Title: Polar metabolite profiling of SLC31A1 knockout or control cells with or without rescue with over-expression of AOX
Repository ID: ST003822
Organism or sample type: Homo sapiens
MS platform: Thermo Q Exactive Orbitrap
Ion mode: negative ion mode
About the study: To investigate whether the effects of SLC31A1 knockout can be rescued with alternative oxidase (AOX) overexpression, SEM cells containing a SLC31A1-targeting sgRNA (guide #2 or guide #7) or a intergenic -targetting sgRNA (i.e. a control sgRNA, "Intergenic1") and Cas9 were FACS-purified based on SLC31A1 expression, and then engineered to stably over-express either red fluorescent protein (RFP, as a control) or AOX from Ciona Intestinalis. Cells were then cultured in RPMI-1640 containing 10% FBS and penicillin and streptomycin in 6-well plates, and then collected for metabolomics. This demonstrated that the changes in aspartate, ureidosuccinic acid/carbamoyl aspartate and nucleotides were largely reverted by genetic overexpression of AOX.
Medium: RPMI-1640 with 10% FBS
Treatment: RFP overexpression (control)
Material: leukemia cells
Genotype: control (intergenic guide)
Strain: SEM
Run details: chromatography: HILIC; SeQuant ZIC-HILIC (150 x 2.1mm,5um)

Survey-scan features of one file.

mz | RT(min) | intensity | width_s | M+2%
508.837 | 17.96 | 4.5e5 | 20 | -
633.798 | 17.96 | 3.6e5 | 15 | -
560.820 | 17.96 | 3.4e5 | 17 | -
403.879 | 17.96 | 1.3e5 | 22 | -
506.910 | 17.96 | 8.7e4 | 9 | -
140.978 | 17.96 | 1.4e6 | 37 | -
171.961 | 17.96 | 8.9e5 | 31 | -
739.262 | 17.96 | 5.8e5 | 23 | -
614.805 | 17.96 | 4.7e5 | 23 | -
150.963 | 17.96 | 4.7e5 | 28 | -
898.212 | 17.96 | 4.0e5 | 16 | -
548.829 | 17.96 | 3.6e5 | 20 | -
306.985 | 17.96 | 2.8e5 | 3 | -
944.029 | 17.96 | 2.6e5 | 20 | -
188.948 | 17.96 | 2.4e5 | 6 | -
335.398 | 17.96 | 1.6e5 | 22 | -
699.777 | 17.96 | 1.5e5 | 12 | -
176.028 | 17.96 | 1.5e5 | 6 | -
372.894 | 17.96 | 1.4e5 | 22 | -
102.990 | 17.96 | 1.4e5 | 12 | -
82.087 | 17.96 | 1.3e5 | 10 | -
587.853 | 17.96 | 1.2e5 | 9 | -
161.952 | 17.96 | 1.1e5 | 10 | -
188.870 | 17.96 | 9.9e4 | 12 | -
400.658 | 17.96 | 8.2e4 | 11 | -
126.020 | 17.96 | 7.6e4 | 9 | -
295.924 | 17.96 | 7.0e4 | 3 | -
272.922 | 17.99 | 1.2e6 | 28 | -
156.955 | 17.99 | 3.9e5 | 20 | -
127.004 | 17.99 | 2.8e5 | 19 | -
792.746 | 17.99 | 2.7e5 | 20 | -
285.006 | 17.99 | 1.3e5 | 8 | -
478.858 | 17.99 | 8.8e4 | 18 | -
271.962 | 17.99 | 7.8e4 | 6 | -
294.877 | 18.00 | 1.6e5 | 23 | -
268.955 | 18.00 | 8.4e4 | 6 | -
190.944 | 18.01 | 4.5e5 | 32 | -
162.904 | 18.01 | 2.8e5 | 12 | -
388.888 | 18.01 | 2.4e5 | 16 | -
228.841 | 18.01 | 2.1e5 | 10 | -
334.914 | 18.01 | 1.8e5 | 12 | -
840.764 | 18.01 | 1.6e5 | 15 | -
122.931 | 18.01 | 1.5e5 | 13 | -
412.887 | 18.01 | 1.3e5 | 13 | -
684.113 | 18.01 | 1.2e5 | 18 | -
394.853 | 18.01 | 1.1e5 | 7 | -
145.980 | 18.01 | 1.0e5 | 7 | -
334.734 | 18.01 | 1.0e5 | 22 | -
334.949 | 18.01 | 8.4e4 | 10 | -
540.821 | 18.01 | 8.1e4 | 12 | -
614.304 | 18.01 | 7.4e4 | 3 | -
559.325 | 18.01 | 7.2e4 | 6 | -
268.974 | 18.03 | 1.1e5 | 21 | -
661.783 | 18.03 | 6.4e4 | 7 | -
400.841 | 18.03 | 2.9e5 | 9 | -
271.946 | 18.03 | 2.4e5 | 5 | -
698.278 | 18.03 | 2.3e5 | 22 | -
369.387 | 18.03 | 1.7e5 | 5 | -
354.892 | 18.03 | 1.3e5 | 4 | -
115.003 | 18.03 | 1.2e5 | 7 | -
352.946 | 18.03 | 1.1e5 | 6 | -
349.390 | 18.03 | 1.1e5 | 9 | -
350.929 | 18.03 | 7.7e4 | 4 | -
509.842 | 18.03 | 7.4e4 | 7 | -
350.977 | 18.03 | 7.3e4 | 7 | -
246.981 | 18.03 | 7.2e4 | 9 | -
434.857 | 18.03 | 6.7e4 | 4 | -
122.972 | 18.06 | 2.2e5 | 10 | -
803.075 | 18.06 | 2.2e5 | 22 | -
191.951 | 18.06 | 1.1e5 | 13 | -
103.413 | 18.06 | 1.1e5 | 6 | -
601.806 | 18.06 | 8.4e4 | 6 | -
188.931 | 18.08 | 2.0e5 | 9 | -
257.922 | 18.08 | 7.4e4 | 3 | -
205.974 | 18.11 | 1.7e5 | 9 | -
229.022 | 18.11 | 1.3e5 | 10 | -
182.005 | 18.11 | 1.0e5 | 16 | -
138.020 | 18.13 | 1.4e6 | 15 | -
266.929 | 18.13 | 1.4e5 | 16 | -
182.923 | 18.13 | 1.2e5 | 12 | -
286.974 | 18.13 | 7.8e4 | 16 | -
145.979 | 18.13 | 7.4e4 | 6 | -
697.111 | 18.13 | 6.7e4 | 3 | -
832.716 | 18.16 | 2.0e5 | 9 | -
188.931 | 18.16 | 1.3e5 | 9 | -
98.025 | 18.16 | 1.2e5 | 7 | -
200.958 | 18.16 | 1.2e5 | 33 | -
799.732 | 18.18 | 2.1e5 | 9 | -
830.054 | 18.18 | 1.5e5 | 7 | -
852.716 | 18.18 | 1.3e5 | 12 | -
356.375 | 18.18 | 1.2e5 | 11 | -
885.699 | 18.18 | 1.0e5 | 7 | -
878.712 | 18.18 | 1.0e5 | 6 | -
322.888 | 18.18 | 7.5e4 | 4 | -
140.934 | 18.18 | 6.4e4 | 7 | -
640.783 | 18.20 | 2.4e5 | 9 | -
408.856 | 18.21 | 9.8e5 | 13 | -
355.873 | 18.21 | 9.3e5 | 13 | -
620.786 | 18.21 | 3.4e5 | 8 | -
726.751 | 18.21 | 3.1e5 | 10 | -
